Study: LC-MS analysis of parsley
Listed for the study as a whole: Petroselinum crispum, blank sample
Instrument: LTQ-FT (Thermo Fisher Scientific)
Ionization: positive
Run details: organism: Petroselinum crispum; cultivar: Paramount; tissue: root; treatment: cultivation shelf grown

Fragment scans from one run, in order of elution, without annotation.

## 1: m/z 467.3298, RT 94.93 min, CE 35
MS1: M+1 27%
m/z (Th)	Abund
449.397	92
448.409	18
439.451	74
425.371	22
411.384	20
397.426	25
383.332	81
382.333	38
369.313	100
368.276	45
355.352	55
353.270	19
343.250	19
341.284	48
339.272	26
327.272	29
285.231	24
271.253	31
269.164	22
257.187	33
243.251	24
229.018	22

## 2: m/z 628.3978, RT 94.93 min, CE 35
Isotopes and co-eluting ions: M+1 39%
m/z (Th)	Abund
611.480	8
610.565	26
609.419	17
599.470	4
597.300	4
586.565	49
585.876	5
583.366	6
569.543	7
568.394	100
553.430	4
526.483	41
508.479	40
498.589	5
485.422	4
466.883	5
409.446	4
392.101	6
375.069	4
355.384	4
325.052	5
255.141	4

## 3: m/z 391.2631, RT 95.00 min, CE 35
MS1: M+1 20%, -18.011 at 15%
m/z (Th)	Abund
373.305	100
345.411	2
277.266	14
275.199	7

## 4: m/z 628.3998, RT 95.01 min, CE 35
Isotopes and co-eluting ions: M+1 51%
m/z (Th)	Abund
611.415	18
610.508	36
609.394	23
600.621	5
586.597	51
585.991	19
583.499	5
582.226	7
569.334	8
568.384	100
567.339	8
554.254	6
539.497	5
526.588	48
508.498	27
499.316	7
498.554	9
493.203	4
485.322	15
480.463	6
439.315	6
375.192	4

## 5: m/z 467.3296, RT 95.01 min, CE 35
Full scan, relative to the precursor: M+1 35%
m/z (Th)	Abund
449.375	97
439.430	93
425.411	19
397.457	31
383.329	74
382.373	39
369.341	100
368.252	47
367.313	23
355.351	52
343.357	22
341.313	41
327.269	23
313.316	19
311.239	18
285.153	24
283.187	21
271.275	34
257.163	34
243.093	24
241.136	18
229.114	18

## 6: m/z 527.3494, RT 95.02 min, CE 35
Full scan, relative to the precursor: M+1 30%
m/z (Th)	Abund
509.433	15
508.379	6
499.417	8
498.489	5
485.434	46
484.460	5
467.375	100
454.326	6
439.402	6
429.444	3
401.366	6
399.371	3
385.339	3
383.424	11
369.321	5
368.289	4
359.393	4
355.340	4
341.200	3
271.123	6
269.109	4
255.084	4

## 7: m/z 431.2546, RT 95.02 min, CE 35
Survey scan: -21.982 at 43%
m/z (Th)	Abund
413.092	100
399.077	11
389.422	15
385.030	10
381.315	7
375.297	23
371.350	10
369.365	8
359.070	7
345.265	12
343.127	26
342.150	7
341.248	8
332.412	16
320.941	11
317.259	20
315.174	18
311.295	8
301.252	7
263.119	9
178.919	7
169.066	9

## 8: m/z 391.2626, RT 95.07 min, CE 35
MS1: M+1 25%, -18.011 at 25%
m/z (Th)	Abund
373.302	100
345.375	2
277.134	16
275.168	7

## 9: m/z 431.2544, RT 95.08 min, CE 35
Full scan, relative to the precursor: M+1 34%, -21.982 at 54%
m/z (Th)	Abund
414.383	8
413.341	100
412.267	23
399.247	10
389.394	9
385.126	7
375.279	21
346.266	8
345.344	8
342.948	33
341.126	8
327.328	7
317.222	30
315.171	8
311.365	8
304.819	8
277.219	7
263.291	10
245.309	8
181.056	7
168.920	11
137.066	7

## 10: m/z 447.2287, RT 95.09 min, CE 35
m/z (Th)	Abund
431.064	31
430.215	18
429.309	100
428.327	40
427.503	18
419.131	23
415.308	20
411.352	12
401.412	12
397.158	9
387.433	19
386.450	8
383.312	8
373.213	8
363.102	10
359.387	24
347.244	8
345.182	9
339.195	10
299.099	14
220.976	10
206.829	9

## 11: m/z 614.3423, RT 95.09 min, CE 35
m/z (Th)	Abund
597.555	25
596.586	100
595.489	67
579.331	11
568.407	16
567.586	12
565.157	14
561.058	13
555.485	17
554.737	12
553.409	28
541.413	13
530.598	18
509.340	17
484.281	13
461.435	14
425.523	14
405.231	15
381.462	11
359.428	21
357.047	22
352.060	13

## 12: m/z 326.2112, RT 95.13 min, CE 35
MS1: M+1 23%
m/z (Th)	Abund
308.302	55
298.266	19
284.254	60
283.183	41
282.275	7
268.152	9
266.178	15
254.220	7
241.204	5
240.184	20
228.257	7
227.118	22
226.089	20
224.173	4
212.137	10
210.140	5
199.039	7
198.052	100
186.128	6
185.094	4
184.093	12
182.033	10

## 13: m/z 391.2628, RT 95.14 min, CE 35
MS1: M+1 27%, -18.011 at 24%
m/z (Th)	Abund
373.315	100
345.251	2
277.185	16
275.214	7

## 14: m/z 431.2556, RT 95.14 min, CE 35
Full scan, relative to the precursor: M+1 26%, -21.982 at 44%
m/z (Th)	Abund
414.298	10
413.308	100
412.372	44
399.403	15
395.320	15
389.694	8
388.885	14
385.260	12
380.996	8
375.207	48
373.175	13
371.246	14
345.142	8
343.066	33
341.917	19
333.257	11
317.188	38
315.073	11
299.147	8
277.349	14
263.239	15
169.064	10

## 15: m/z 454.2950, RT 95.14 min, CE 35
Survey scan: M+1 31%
m/z (Th)	Abund
436.343	14
435.465	9
426.462	5
422.218	100
404.276	4
394.390	6
391.340	18
380.359	34
379.729	3
362.325	4
270.218	8
253.227	33
252.289	6
243.047	3
235.008	3
227.218	16
225.086	29
211.113	6
209.105	7
207.195	19
202.158	22
191.924	3

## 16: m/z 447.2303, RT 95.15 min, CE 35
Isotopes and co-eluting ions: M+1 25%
m/z (Th)	Abund
431.089	17
430.414	8
429.358	100
428.262	35
416.451	7
415.293	12
411.160	21
403.216	11
401.195	16
397.217	8
389.463	24
386.106	8
383.353	8
373.240	9
359.226	19
349.167	6
339.368	9
315.126	7
313.158	10
309.356	7
267.181	7
224.826	6

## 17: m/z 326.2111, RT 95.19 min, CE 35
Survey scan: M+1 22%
m/z (Th)	Abund
308.266	52
298.243	19
284.224	55
283.244	40
269.202	5
268.271	9
266.239	17
254.199	8
240.151	17
228.093	8
227.093	18
226.114	14
224.138	4
212.037	8
210.127	5
200.064	4
199.147	6
198.065	100
186.154	5
185.076	4
184.110	10
182.112	10

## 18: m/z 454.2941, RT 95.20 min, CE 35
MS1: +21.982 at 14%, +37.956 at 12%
m/z (Th)	Abund
436.403	16
435.414	14
426.460	4
422.306	100
421.241	9
394.266	6
391.212	13
380.196	31
362.392	5
270.197	9
257.161	3
253.221	43
252.237	7
244.186	3
243.112	11
227.222	20
225.166	24
211.046	7
209.097	6
207.152	20
202.148	27
192.200	3

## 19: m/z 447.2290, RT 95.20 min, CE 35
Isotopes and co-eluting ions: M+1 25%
m/z (Th)	Abund
431.122	26
430.181	15
429.386	100
427.692	23
419.312	15
415.395	14
411.324	24
403.302	11
402.342	8
400.228	10
389.340	20
388.439	9
387.306	10
385.875	10
382.781	8
372.903	12
363.333	8
355.272	7
342.834	7
339.210	8
315.261	9
277.117	10

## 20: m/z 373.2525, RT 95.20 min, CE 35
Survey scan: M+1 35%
m/z (Th)	Abund
358.379	10
355.385	27
354.297	14
345.228	29
331.262	9
303.291	15
289.232	39
288.211	35
287.069	12
275.191	100
274.214	13
273.125	23
261.184	17
260.153	10
259.181	14
247.208	21
246.106	11
245.057	9
235.114	17
233.200	13
221.152	10
219.187	17

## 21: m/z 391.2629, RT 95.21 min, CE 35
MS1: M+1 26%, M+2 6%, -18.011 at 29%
m/z (Th)	Abund
374.318	100
373.288	78
346.387	3
278.283	10
277.224	19
276.157	6
275.188	7

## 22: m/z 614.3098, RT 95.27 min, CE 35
m/z (Th)	Abund
597.459	35
596.428	100
595.433	90
581.356	31
578.696	14
570.519	17
569.396	19
567.567	16
556.479	17
553.418	34
539.460	21
491.451	13
483.393	16
426.355	16
374.048	13
359.226	33
358.155	28
357.172	57
356.169	35
355.165	19
352.327	14
334.323	14

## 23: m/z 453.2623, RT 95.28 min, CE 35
m/z (Th)	Abund
435.319	100
421.246	45
417.232	6
407.307	5
403.299	3
393.307	4
389.356	3
379.346	3
313.275	2
311.278	3
281.251	2
263.251	9
261.206	2
257.155	14
243.118	61
237.183	2
225.107	3
215.125	2
211.041	5
197.089	2
187.170	3

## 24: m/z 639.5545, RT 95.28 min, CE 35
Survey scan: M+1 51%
m/z (Th)	Abund
621.580	99
620.541	32
611.337	33
607.277	20
603.345	16
595.617	11
581.536	10
554.417	14
553.518	67
514.440	14
513.433	24
509.340	14
409.153	12
407.086	74
389.373	100
388.040	11
387.243	30
375.238	11
371.228	14
369.288	20
355.381	11
205.020	14

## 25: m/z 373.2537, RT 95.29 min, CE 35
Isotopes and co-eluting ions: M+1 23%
m/z (Th)	Abund
358.364	11
355.316	37
354.440	32
345.337	34
317.153	14
303.262	25
289.204	41
288.192	37
287.199	14
275.189	100
274.198	19
273.190	29
261.157	26
259.073	19
249.174	11
247.197	31
245.272	13
235.166	25
233.096	21
221.103	16
219.076	20
205.113	12

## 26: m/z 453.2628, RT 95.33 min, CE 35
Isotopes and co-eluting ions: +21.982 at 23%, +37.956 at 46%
m/z (Th)	Abund
435.279	100
421.306	38
417.312	4
407.282	6
403.320	3
395.307	3
393.275	4
389.381	4
313.226	2
311.272	2
281.147	2
263.279	6
257.176	10
243.081	56
237.091	2
225.089	4
215.164	2
197.113	3
187.164	3

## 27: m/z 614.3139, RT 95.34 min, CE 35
m/z (Th)	Abund
597.443	34
596.453	94
595.367	100
581.498	17
577.393	11
568.565	33
567.551	21
553.600	39
528.472	11
525.279	14
483.274	16
359.228	32
358.189	47
357.119	57
356.121	28
355.182	19
352.218	22
351.178	16
337.306	11
334.214	19
295.227	14
269.073	13

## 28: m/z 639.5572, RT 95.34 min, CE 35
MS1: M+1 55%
m/z (Th)	Abund
622.432	10
621.574	97
620.902	33
611.391	25
603.678	10
581.505	9
579.479	16
565.378	12
554.479	13
553.514	34
539.398	10
513.494	13
509.383	14
410.481	14
406.788	48
390.926	12
389.392	100
388.394	18
387.146	34
375.255	11
371.056	25
369.304	12

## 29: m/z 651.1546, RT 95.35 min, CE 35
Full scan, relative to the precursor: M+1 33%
m/z (Th)	Abund
633.370	5
632.529	11
619.248	2
593.630	2
565.196	3
521.513	4
519.264	67
509.559	7
475.196	3
433.103	6
403.238	3
271.149	100

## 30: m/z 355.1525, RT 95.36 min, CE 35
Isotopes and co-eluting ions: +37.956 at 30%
m/z (Th)	Abund
339.082	4
337.345	23
336.300	28
330.907	5
313.994	8
313.289	8
297.145	3
287.120	100
284.878	12
267.061	57
261.126	2
256.210	3
219.058	16

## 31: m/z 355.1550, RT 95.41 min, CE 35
m/z (Th)	Abund
337.341	11
336.326	13
331.124	2
313.941	7
313.138	5
287.111	100
285.042	6
267.008	31
219.015	15

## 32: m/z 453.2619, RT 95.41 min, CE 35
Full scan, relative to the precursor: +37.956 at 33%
m/z (Th)	Abund
435.234	100
421.266	30
407.168	6
403.221	3
395.336	2
393.369	4
391.195	3
389.333	3
318.291	3
263.216	8
257.175	14
243.155	56
237.195	2
215.157	4
211.231	6

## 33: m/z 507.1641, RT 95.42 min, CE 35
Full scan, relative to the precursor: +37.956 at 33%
m/z (Th)	Abund
489.422	18
488.482	13
479.314	3
477.289	3
475.316	3
449.335	6
447.280	9
419.220	6
405.394	3
395.377	2
381.147	4
377.322	3
363.405	3
335.299	3
299.183	2
234.816	3
221.075	3
193.010	100
178.143	3
177.199	3
165.085	47
161.113	6

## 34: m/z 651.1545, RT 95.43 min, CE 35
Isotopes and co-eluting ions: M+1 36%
m/z (Th)	Abund
633.596	12
632.503	13
614.959	3
605.767	2
591.445	4
590.369	2
565.286	5
521.375	3
519.150	62
509.617	8
475.251	4
432.994	8
409.281	2
403.268	4
313.149	2
271.079	100

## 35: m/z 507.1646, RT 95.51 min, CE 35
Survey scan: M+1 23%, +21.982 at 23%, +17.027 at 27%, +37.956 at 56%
m/z (Th)	Abund
489.447	16
488.465	9
479.264	3
475.311	4
461.515	4
449.392	3
448.306	3
447.376	7
445.496	4
423.179	3
421.465	4
419.419	6
405.420	2
381.131	3
335.197	3
329.142	3
299.220	3
245.010	3
193.082	100
178.088	3
165.079	55
160.924	5

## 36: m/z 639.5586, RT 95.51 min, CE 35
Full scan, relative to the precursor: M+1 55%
m/z (Th)	Abund
621.588	100
620.903	51
611.560	21
610.624	8
607.394	9
603.482	8
595.637	11
594.472	9
581.533	12
579.665	7
567.472	8
553.524	24
513.525	7
509.346	16
407.016	60
406.316	14
389.479	42
388.860	23
387.132	35
371.288	18
369.322	11
319.227	7

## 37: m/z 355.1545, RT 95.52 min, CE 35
m/z (Th)	Abund
339.267	3
337.238	21
336.294	27
332.047	2
331.046	7
314.040	9
313.255	9
287.077	100
284.965	13
267.007	61
256.197	3
255.151	2
254.265	2
219.041	13

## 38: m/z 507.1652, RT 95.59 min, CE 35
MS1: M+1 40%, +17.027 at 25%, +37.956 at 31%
m/z (Th)	Abund
489.421	35
488.311	15
479.479	5
461.384	4
460.364	3
449.255	10
447.376	9
445.413	5
422.312	3
421.435	6
419.273	3
407.380	3
381.287	3
335.204	4
259.294	4
243.233	4
215.094	3
193.022	100
165.094	56
162.918	3
162.088	4
161.026	5

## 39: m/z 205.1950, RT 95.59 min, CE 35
m/z (Th)	Abund
177.028	4
163.110	11
149.063	100
135.031	35
123.105	12
120.987	15
109.076	24
106.994	5
95.058	17
80.989	4

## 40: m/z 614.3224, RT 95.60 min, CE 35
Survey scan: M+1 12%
m/z (Th)	Abund
597.435	27
596.571	69
595.467	100
583.281	15
581.453	15
569.741	18
568.523	12
567.731	20
554.382	18
553.433	15
550.613	15
545.834	15
530.733	13
485.434	12
483.656	14
425.252	12
359.161	26
358.182	17
357.180	42
356.168	22
352.320	17
334.262	29

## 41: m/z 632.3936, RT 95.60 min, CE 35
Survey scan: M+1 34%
m/z (Th)	Abund
615.784	2
614.492	100
613.780	41
600.452	3
597.634	3
596.693	3
589.006	2
585.956	3
573.585	5
571.702	3
531.852	3
517.768	3
503.529	2
502.493	4
501.297	2
491.428	42
411.364	5
261.265	2

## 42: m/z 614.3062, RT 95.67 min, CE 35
m/z (Th)	Abund
603.457	18
597.358	49
596.419	68
595.530	100
578.651	16
568.503	19
567.469	24
553.566	23
551.783	20
550.315	30
540.494	14
530.557	15
485.387	14
484.324	20
372.789	15
358.986	39
358.121	67
357.191	51
356.107	30
355.099	23
352.280	16
334.212	16

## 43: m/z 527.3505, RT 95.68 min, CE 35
m/z (Th)	Abund
509.475	59
508.527	52
499.603	24
498.539	22
485.440	87
484.560	10
467.394	100
429.460	13
428.431	15
401.440	14
400.339	8
397.240	8
387.253	8
385.264	8
383.367	12
369.429	9
368.658	10
365.337	9
359.399	10
357.351	8
355.382	8
341.317	14

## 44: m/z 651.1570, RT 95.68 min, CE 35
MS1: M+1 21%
m/z (Th)	Abund
633.471	12
632.478	13
591.622	3
590.583	3
565.117	4
519.161	59
509.369	4
475.191	5
457.277	3
433.121	6
407.282	2
403.230	4
271.069	100

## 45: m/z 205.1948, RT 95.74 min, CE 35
m/z (Th)	Abund
187.097	2
177.150	2
163.076	12
149.070	100
135.044	36
123.107	10
121.124	16
108.998	23
107.076	5
94.969	17
81.077	3

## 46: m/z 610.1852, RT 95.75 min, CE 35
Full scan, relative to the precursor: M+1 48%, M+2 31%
m/z (Th)	Abund
592.458	6
591.501	15
577.135	3
573.396	4
550.464	3
549.404	7
489.020	2
479.305	2
437.375	3
370.982	5
355.095	100
284.962	4
281.131	10
267.021	20
250.917	3
221.086	6

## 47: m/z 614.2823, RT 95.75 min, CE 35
m/z (Th)	Abund
597.368	38
596.535	83
595.485	100
578.403	18
577.422	15
568.560	14
567.540	32
564.985	19
550.447	18
539.375	17
484.277	22
481.375	14
425.276	14
383.245	20
373.274	14
359.159	26
358.140	36
357.191	95
356.049	22
355.127	20
295.142	18
221.209	15

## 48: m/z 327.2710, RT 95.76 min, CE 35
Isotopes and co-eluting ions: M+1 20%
m/z (Th)	Abund
310.240	100
309.229	69
300.214	5
299.339	4
292.266	7
291.311	4
282.283	5
281.246	5
268.260	5
250.287	5
249.197	8
228.171	3
227.268	4
214.100	5
213.087	8
199.179	4
155.097	4
142.987	5
130.896	3
129.085	8
111.093	4
95.071	4

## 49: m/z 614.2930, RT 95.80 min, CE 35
m/z (Th)	Abund
597.392	48
596.376	69
595.432	100
583.515	18
581.363	16
571.634	20
568.327	18
567.476	21
565.069	19
555.395	14
554.495	15
553.698	16
469.390	21
381.245	19
359.096	34
358.166	77
357.138	68
356.095	50
355.104	39
352.227	22
293.183	19
269.179	27

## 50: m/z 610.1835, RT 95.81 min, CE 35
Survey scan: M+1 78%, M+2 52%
m/z (Th)	Abund
592.411	5
591.378	9
576.714	2
551.326	3
550.189	2
549.321	5
489.098	3
415.120	2
371.039	6
355.091	100
284.939	3
281.158	9
267.032	19
221.192	5

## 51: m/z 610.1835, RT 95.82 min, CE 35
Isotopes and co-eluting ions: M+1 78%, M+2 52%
m/z (Th)	Abund
593.501	5
592.576	5
551.555	2
415.182	2
371.102	5
356.184	30
355.075	100
282.086	3
281.097	9
268.112	4
267.024	14
221.097	6

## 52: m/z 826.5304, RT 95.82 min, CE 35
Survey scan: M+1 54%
m/z (Th)	Abund
809.366	31
808.465	93
807.481	53
790.824	13
788.819	17
780.216	24
773.444	13
768.320	22
755.566	14
740.246	11
691.567	21
681.798	11
658.513	15
657.527	100
653.496	16
650.884	15
581.518	14
488.738	11
468.279	22
418.396	11
390.418	12
319.172	12

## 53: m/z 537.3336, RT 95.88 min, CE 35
m/z (Th)	Abund
520.432	8
519.629	25
518.796	22
501.325	4
491.341	5
479.529	8
477.411	7
449.501	5
408.380	5
391.375	10
390.747	5
373.416	5
311.176	100
299.267	16
297.248	15
293.252	4
281.337	74
280.690	5
279.231	4
267.258	18
257.182	7
182.230	7

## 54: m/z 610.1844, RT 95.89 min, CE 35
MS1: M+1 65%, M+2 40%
m/z (Th)	Abund
592.530	4
591.389	11
577.079	3
573.565	2
549.382	4
371.020	4
355.055	100
281.102	11
266.985	19
250.944	2
221.141	6

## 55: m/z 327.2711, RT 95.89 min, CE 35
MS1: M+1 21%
m/z (Th)	Abund
310.261	100
309.264	84
299.371	3
292.331	5
282.286	5
281.352	4
268.298	3
250.170	7
249.246	11
228.207	6
227.111	7
214.111	5
213.156	4
168.972	4
155.019	5
145.147	3
143.013	6
141.026	3
130.100	3
129.077	9
111.127	4
97.059	3

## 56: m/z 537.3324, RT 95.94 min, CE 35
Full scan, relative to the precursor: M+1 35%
m/z (Th)	Abund
520.444	7
519.441	31
518.302	7
493.337	3
491.336	3
477.407	7
474.582	3
449.393	4
408.363	4
407.449	4
391.427	9
349.341	3
311.181	100
299.299	11
297.325	10
282.332	20
281.340	61
280.036	3
267.226	16
257.248	8
186.106	3
182.157	7

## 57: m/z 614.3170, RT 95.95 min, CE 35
m/z (Th)	Abund
597.479	39
596.597	62
595.558	100
581.429	21
577.304	14
569.641	11
567.574	22
564.564	15
555.444	12
553.420	14
539.375	9
530.602	10
525.597	13
453.398	10
359.069	30
358.095	56
357.143	65
356.125	46
355.068	22
327.379	11
269.169	16
221.093	10

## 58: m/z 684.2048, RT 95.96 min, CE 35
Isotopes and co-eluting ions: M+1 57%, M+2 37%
m/z (Th)	Abund
666.505	25
665.431	49
656.540	6
642.521	6
639.550	10
637.768	6
624.983	9
623.265	17
606.730	7
603.122	6
597.462	7
483.373	6
467.480	6
435.332	6
429.136	100
428.520	11
421.227	9
363.809	7
355.130	16
341.113	40
339.372	10
325.144	14

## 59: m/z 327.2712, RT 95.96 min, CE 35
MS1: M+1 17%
m/z (Th)	Abund
310.256	100
309.237	76
299.167	4
292.358	4
291.301	5
285.303	4
282.230	4
281.072	4
268.325	6
250.256	6
249.160	10
228.129	4
227.137	7
214.202	7
213.045	8
199.183	5
169.043	4
155.065	6
142.937	7
128.957	8
110.963	4
97.059	4

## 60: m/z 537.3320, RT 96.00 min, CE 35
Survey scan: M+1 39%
m/z (Th)	Abund
520.593	6
519.478	25
518.613	12
501.402	2
495.727	2
493.419	3
479.397	7
477.396	7
449.287	2
408.475	3
391.274	11
373.280	5
311.161	100
299.242	11
297.237	10
293.199	4
282.294	17
279.128	3
267.276	19
257.174	9
240.186	3
182.105	5
